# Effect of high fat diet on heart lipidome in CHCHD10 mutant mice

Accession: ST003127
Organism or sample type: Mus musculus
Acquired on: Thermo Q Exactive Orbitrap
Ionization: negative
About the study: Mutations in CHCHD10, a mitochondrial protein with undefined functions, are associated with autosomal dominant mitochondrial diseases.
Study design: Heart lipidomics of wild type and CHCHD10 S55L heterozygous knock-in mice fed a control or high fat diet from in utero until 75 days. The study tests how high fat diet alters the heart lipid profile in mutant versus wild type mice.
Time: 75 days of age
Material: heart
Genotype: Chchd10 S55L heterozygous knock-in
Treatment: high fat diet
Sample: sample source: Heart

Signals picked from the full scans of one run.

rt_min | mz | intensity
0.10 | 336.859 | 2.9e5
0.10 | 224.909 | 1.3e5
0.10 | 362.876 | 9.1e4
0.10 | 390.872 | 8.0e4
0.10 | 207.919 | 6.4e4
0.10 | 482.791 | 6.3e4
0.10 | 484.791 | 5.1e4
0.14 | 466.817 | 7.4e4
0.16 | 249.979 | 2.4e5
0.16 | 231.932 | 2.2e5
0.16 | 235.927 | 2.0e5
0.16 | 225.898 | 8.1e4
0.16 | 239.950 | 7.0e4
0.21 | 232.764 | 7.8e4
0.21 | 234.762 | 5.6e4
0.21 | 241.899 | 5.4e4
0.23 | 320.887 | 8.3e4
0.23 | 214.880 | 5.5e4
1.47 | 304.915 | 9.7e4
1.78 | 628.057 | 3.7e5
1.78 | 696.046 | 7.3e4
1.78 | 712.013 | 6.1e4
1.78 | 658.987 | 5.1e4
1.80 | 690.028 | 1.1e5
1.80 | 806.133 | 9.6e4
1.82 | 613.141 | 3.4e5
1.82 | 542.070 | 3.1e5
1.82 | 560.081 | 2.0e5
1.82 | 325.185 | 1.7e5
1.82 | 430.993 | 1.4e5
1.82 | 728.154 | 8.8e4
1.82 | 428.027 | 8.0e4
1.82 | 507.084 | 7.9e4
1.82 | 629.136 | 6.3e4
1.82 | 555.088 | 6.1e4
1.82 | 231.088 | 5.8e4
1.82 | 665.792 | 5.3e4
1.82 | 540.054 | 5.0e4
1.84 | 362.051 | 5.8e5
1.84 | 533.106 | 5.8e5
1.84 | 651.080 | 5.6e5
1.84 | 336.016 | 5.1e5
1.84 | 565.048 | 4.1e5
1.84 | 536.115 | 3.6e5
1.84 | 353.048 | 3.3e5
1.84 | 553.128 | 2.9e5
1.84 | 272.045 | 2.8e5
1.84 | 231.932 | 2.4e5
1.84 | 267.066 | 2.3e5
1.84 | 239.034 | 2.2e5
1.84 | 325.071 | 2.0e5
1.84 | 298.024 | 2.0e5
1.84 | 544.076 | 1.8e5
1.84 | 665.215 | 1.8e5
1.84 | 445.053 | 1.7e5
1.84 | 369.043 | 1.5e5
1.84 | 339.200 | 1.2e5
1.84 | 405.074 | 9.9e4
1.84 | 686.142 | 9.4e4
1.84 | 600.112 | 9.1e4
1.84 | 827.269 | 8.9e4
1.84 | 662.102 | 8.7e4
1.84 | 782.135 | 8.3e4
1.84 | 272.054 | 8.3e4
1.84 | 293.176 | 7.7e4
1.84 | 711.221 | 7.4e4
1.84 | 752.248 | 6.6e4
1.84 | 572.115 | 6.6e4
1.84 | 297.153 | 6.3e4
1.84 | 287.038 | 6.2e4
1.84 | 1266.987 | 6.2e4
1.84 | 662.158 | 5.6e4
1.84 | 233.155 | 5.2e4
1.84 | 341.219 | 5.0e4
1.86 | 337.078 | 6.1e5
1.86 | 259.023 | 5.3e5
1.86 | 325.108 | 4.8e5
1.86 | 300.040 | 3.5e5
1.86 | 253.050 | 3.1e5
1.86 | 323.029 | 3.0e5
1.86 | 254.034 | 2.4e5
1.86 | 236.024 | 1.9e5
1.86 | 302.056 | 1.6e5
1.86 | 611.146 | 1.4e5
1.86 | 300.049 | 1.3e5
1.86 | 290.172 | 1.1e5
1.86 | 582.191 | 1.1e5
1.86 | 322.045 | 1.1e5
1.86 | 308.072 | 1.1e5
1.86 | 230.151 | 1.1e5
1.86 | 289.033 | 1.1e5
1.86 | 274.178 | 9.8e4
1.86 | 423.102 | 6.7e4
1.88 | 229.012 | 4.7e5
1.88 | 383.115 | 2.9e5
1.88 | 340.989 | 2.8e5
1.88 | 414.044 | 2.3e5
1.88 | 307.081 | 2.3e5
1.88 | 549.168 | 1.4e5
1.88 | 437.010 | 1.2e5
1.88 | 219.015 | 9.5e4
1.88 | 644.031 | 8.6e4
1.90 | 452.984 | 2.5e5
1.90 | 430.018 | 1.9e5
1.90 | 241.092 | 1.0e5
1.90 | 233.984 | 9.1e4
1.90 | 211.001 | 6.1e4
1.92 | 258.062 | 3.9e5
1.92 | 328.059 | 3.2e5
1.92 | 280.909 | 2.8e5
1.92 | 264.935 | 2.2e5
1.92 | 206.103 | 1.7e5
1.92 | 442.955 | 1.5e5
1.92 | 468.957 | 1.4e5
1.92 | 248.961 | 1.1e5
1.92 | 341.109 | 1.1e5
1.92 | 382.101 | 8.1e4
1.92 | 320.052 | 7.6e4
1.92 | 342.984 | 6.9e4
1.92 | 220.029 | 5.4e4
1.94 | 344.033 | 4.4e5
1.94 | 251.032 | 4.2e5
1.94 | 217.035 | 3.9e5
1.94 | 352.122 | 3.6e5
1.94 | 377.086 | 3.3e5
1.94 | 359.918 | 3.3e5
1.94 | 203.995 | 3.2e5
1.94 | 313.113 | 3.2e5
1.94 | 214.049 | 3.0e5
1.94 | 272.088 | 2.6e5
1.94 | 218.994 | 2.5e5
1.94 | 349.889 | 2.3e5
1.94 | 286.060 | 2.2e5
1.94 | 267.963 | 2.2e5
1.94 | 404.931 | 2.1e5
1.94 | 241.961 | 1.9e5
1.94 | 433.850 | 1.9e5
1.94 | 365.863 | 1.7e5
1.94 | 365.973 | 1.6e5
1.94 | 429.127 | 1.5e5
1.94 | 219.979 | 1.5e5
1.94 | 257.935 | 1.5e5
1.94 | 282.011 | 1.5e5
1.94 | 203.021 | 1.4e5
1.94 | 449.934 | 1.3e5
1.94 | 336.026 | 1.3e5
1.94 | 376.009 | 1.2e5
1.94 | 233.078 | 9.3e4
1.94 | 373.972 | 8.2e4
1.94 | 299.073 | 7.8e4
1.96 | 265.048 | 5.5e5
1.96 | 344.937 | 5.4e5
1.96 | 510.011 | 5.2e5
1.96 | 323.089 | 4.9e5
1.96 | 229.023 | 4.4e5
1.96 | 281.022 | 3.8e5
1.96 | 267.006 | 3.5e5
1.96 | 222.098 | 3.5e5
1.96 | 354.966 | 3.5e5
1.96 | 314.088 | 3.4e5
1.96 | 444.982 | 3.4e5
1.96 | 491.980 | 3.3e5
1.96 | 438.927 | 3.3e5
1.96 | 285.113 | 3.3e5
1.96 | 493.969 | 3.2e5
1.96 | 381.110 | 3.1e5
1.96 | 462.059 | 3.1e5
1.96 | 366.965 | 3.0e5
1.96 | 284.099 | 2.9e5
1.96 | 327.029 | 2.8e5
1.96 | 494.037 | 2.7e5
1.96 | 428.898 | 2.7e5
1.96 | 460.956 | 2.6e5
1.96 | 376.994 | 2.6e5
1.96 | 418.870 | 2.6e5
1.96 | 501.963 | 2.4e5
1.96 | 343.944 | 2.4e5
1.96 | 224.959 | 2.4e5
1.96 | 434.843 | 2.3e5
1.96 | 420.867 | 2.3e5
1.96 | 375.892 | 2.3e5
1.96 | 251.989 | 2.2e5
1.96 | 315.025 | 2.1e5
1.96 | 269.055 | 2.1e5
1.96 | 434.953 | 2.1e5
1.96 | 350.992 | 2.1e5
1.96 | 515.959 | 2.1e5
1.96 | 420.905 | 2.1e5
1.96 | 444.872 | 2.1e5
1.96 | 509.026 | 2.1e5
1.96 | 278.043 | 2.0e5
1.96 | 518.914 | 1.9e5
1.96 | 346.934 | 1.9e5
1.96 | 422.953 | 1.8e5
1.96 | 381.947 | 1.8e5
1.96 | 443.879 | 1.8e5
1.96 | 496.886 | 1.8e5
1.96 | 338.992 | 1.7e5
1.96 | 471.003 | 1.7e5
1.96 | 294.017 | 1.6e5
1.96 | 506.914 | 1.6e5
1.96 | 290.034 | 1.5e5
1.96 | 528.943 | 1.5e5
1.96 | 250.021 | 1.5e5
1.96 | 446.084 | 1.5e5
1.96 | 329.087 | 1.5e5
1.96 | 531.993 | 1.4e5
1.96 | 348.970 | 1.4e5
1.96 | 387.115 | 1.4e5
1.96 | 337.054 | 1.4e5
1.96 | 316.983 | 1.4e5
1.96 | 547.967 | 1.3e5
1.96 | 332.956 | 1.2e5
1.96 | 381.965 | 8.7e4
1.96 | 436.950 | 8.3e4
1.96 | 290.011 | 8.2e4
1.96 | 297.011 | 7.9e4
1.96 | 273.146 | 6.2e4
1.98 | 440.029 | 5.9e5
1.98 | 360.911 | 5.8e5
1.98 | 523.882 | 5.6e5
1.98 | 418.001 | 5.3e5
1.98 | 419.022 | 5.2e5
1.98 | 358.093 | 5.1e5
1.98 | 304.071 | 5.1e5
1.98 | 491.933 | 4.7e5
1.98 | 451.946 | 4.6e5
1.98 | 466.124 | 4.5e5
1.98 | 471.071 | 4.4e5
1.98 | 283.114 | 4.4e5
1.98 | 498.032 | 4.3e5
1.98 | 509.904 | 4.3e5
1.98 | 284.041 | 4.2e5
1.98 | 525.878 | 4.2e5
1.98 | 598.943 | 4.1e5
1.98 | 325.126 | 4.0e5
1.98 | 521.033 | 3.9e5
1.98 | 614.917 | 3.9e5
1.98 | 217.030 | 3.9e5
1.98 | 517.937 | 3.9e5
1.98 | 503.977 | 3.7e5
1.98 | 435.971 | 3.5e5
1.98 | 361.021 | 3.4e5
1.98 | 345.097 | 3.3e5
1.98 | 488.003 | 3.3e5
1.98 | 513.961 | 3.2e5
1.98 | 434.996 | 3.2e5
1.98 | 406.938 | 3.1e5
1.98 | 569.908 | 3.0e5
1.98 | 523.992 | 2.9e5
1.98 | 603.001 | 2.8e5
1.98 | 529.936 | 2.8e5
1.98 | 410.128 | 2.7e5
1.98 | 471.987 | 2.7e5
1.98 | 362.908 | 2.6e5
1.98 | 565.045 | 2.6e5
1.98 | 533.911 | 2.5e5
1.98 | 452.138 | 2.5e5
1.98 | 505.974 | 2.4e5
1.98 | 354.027 | 2.4e5
1.98 | 386.132 | 2.3e5
1.98 | 672.875 | 2.3e5
1.98 | 553.932 | 2.2e5
1.98 | 469.047 | 2.2e5
1.98 | 539.965 | 2.1e5
1.98 | 399.100 | 2.1e5
1.98 | 522.889 | 2.1e5
1.98 | 476.006 | 2.1e5
1.98 | 454.902 | 2.1e5
1.98 | 279.027 | 2.0e5
1.98 | 370.940 | 1.9e5
1.98 | 509.943 | 1.9e5
1.98 | 510.030 | 1.8e5
1.98 | 684.005 | 1.8e5
1.98 | 654.905 | 1.7e5
1.98 | 504.087 | 1.7e5
1.98 | 315.072 | 1.7e5
1.98 | 477.995 | 1.7e5
1.98 | 662.022 | 1.6e5
1.98 | 368.963 | 1.6e5
1.98 | 265.995 | 1.6e5
1.98 | 414.960 | 1.6e5
1.98 | 493.052 | 1.6e5
1.98 | 502.984 | 1.5e5
1.98 | 702.056 | 1.4e5
1.98 | 635.024 | 1.4e5
1.98 | 311.014 | 8.9e4
1.98 | 230.007 | 6.6e4
2.00 | 299.088 | 5.9e5
2.00 | 298.070 | 5.8e5
2.00 | 499.052 | 5.8e5
2.00 | 420.125 | 5.6e5
2.00 | 389.132 | 5.6e5
2.00 | 391.105 | 5.0e5
2.00 | 452.083 | 4.7e5
2.00 | 543.062 | 4.5e5
2.00 | 505.106 | 4.1e5
2.00 | 680.075 | 4.1e5
2.00 | 252.055 | 3.8e5
2.00 | 243.966 | 3.8e5
2.00 | 431.091 | 3.7e5
2.00 | 599.070 | 3.7e5
2.00 | 581.018 | 3.6e5
2.00 | 718.030 | 3.6e5
2.00 | 451.099 | 3.6e5
2.00 | 365.050 | 3.6e5
2.00 | 343.003 | 3.6e5
2.00 | 581.993 | 3.5e5
2.00 | 514.005 | 3.3e5
2.00 | 413.143 | 3.0e5
2.00 | 759.917 | 2.8e5
2.00 | 560.986 | 2.7e5
2.00 | 411.993 | 2.7e5
2.00 | 740.011 | 2.6e5
2.00 | 334.076 | 2.6e5
2.00 | 775.889 | 2.5e5
2.00 | 283.069 | 2.5e5
2.00 | 743.941 | 2.5e5
2.00 | 489.999 | 2.5e5
2.00 | 630.121 | 2.4e5
2.00 | 295.001 | 2.3e5
2.00 | 422.911 | 2.3e5
2.00 | 547.925 | 2.2e5
2.00 | 618.976 | 2.2e5
2.00 | 583.096 | 2.2e5
2.00 | 403.047 | 2.1e5
2.00 | 260.072 | 2.0e5
2.00 | 455.029 | 2.0e5
2.00 | 236.479 | 1.9e5
2.00 | 330.070 | 1.9e5
2.00 | 755.985 | 1.8e5
2.00 | 297.985 | 1.8e5
2.00 | 310.126 | 1.7e5
2.00 | 490.038 | 1.7e5
2.00 | 304.063 | 1.7e5
2.00 | 385.148 | 1.7e5
2.00 | 520.060 | 1.7e5
2.00 | 555.059 | 1.6e5
2.00 | 295.985 | 1.6e5
2.00 | 221.984 | 1.5e5
2.00 | 343.037 | 9.3e4
2.00 | 299.097 | 8.7e4
2.00 | 461.084 | 7.7e4
2.00 | 314.097 | 7.5e4
2.02 | 535.155 | 4.7e5
2.02 | 573.111 | 3.6e5
2.02 | 398.143 | 2.9e5
2.02 | 348.105 | 2.7e5
2.02 | 403.006 | 2.5e5
2.02 | 514.284 | 2.4e5
2.02 | 308.099 | 2.1e5
2.02 | 435.125 | 1.6e5
2.02 | 310.078 | 1.4e5
2.02 | 291.006 | 1.4e5
2.02 | 523.157 | 1.3e5
2.02 | 387.032 | 1.2e5
2.02 | 352.082 | 1.2e5
2.02 | 292.067 | 1.2e5
2.02 | 264.028 | 1.1e5
2.02 | 216.022 | 6.5e4
2.04 | 372.105 | 3.6e5
2.04 | 276.041 | 3.5e5
2.04 | 302.052 | 2.1e5
2.04 | 319.078 | 2.1e5
2.04 | 228.064 | 1.9e5
2.04 | 225.062 | 1.9e5
2.04 | 390.116 | 1.7e5
2.04 | 298.002 | 1.3e5
2.04 | 615.120 | 5.5e4
2.06 | 298.024 | 5.2e5
2.06 | 208.986 | 4.3e5
2.06 | 265.019 | 3.0e5
2.06 | 219.015 | 2.6e5
2.06 | 384.036 | 1.0e5
2.06 | 250.923 | 8.1e4
2.06 | 266.958 | 7.8e4
2.07 | 269.088 | 4.8e5
2.07 | 356.121 | 4.6e5
2.07 | 210.983 | 1.5e5
2.07 | 312.130 | 1.3e5
2.07 | 248.040 | 1.1e5
2.07 | 239.077 | 1.0e5
2.07 | 310.115 | 8.7e4
2.07 | 249.062 | 8.2e4
2.07 | 331.115 | 6.3e4
2.07 | 280.012 | 5.9e4
2.09 | 395.061 | 4.9e5
2.09 | 236.021 | 3.5e5
2.09 | 247.063 | 2.7e5
2.09 | 258.050 | 2.5e5
2.09 | 379.088 | 2.4e5
2.09 | 392.120 | 1.4e5
2.09 | 274.034 | 1.2e5
2.09 | 248.925 | 1.1e5
2.09 | 242.076 | 1.0e5
2.09 | 462.174 | 1.0e5
2.09 | 332.097 | 9.6e4
2.09 | 366.051 | 9.1e4
2.09 | 364.107 | 8.8e4
2.09 | 418.093 | 8.7e4
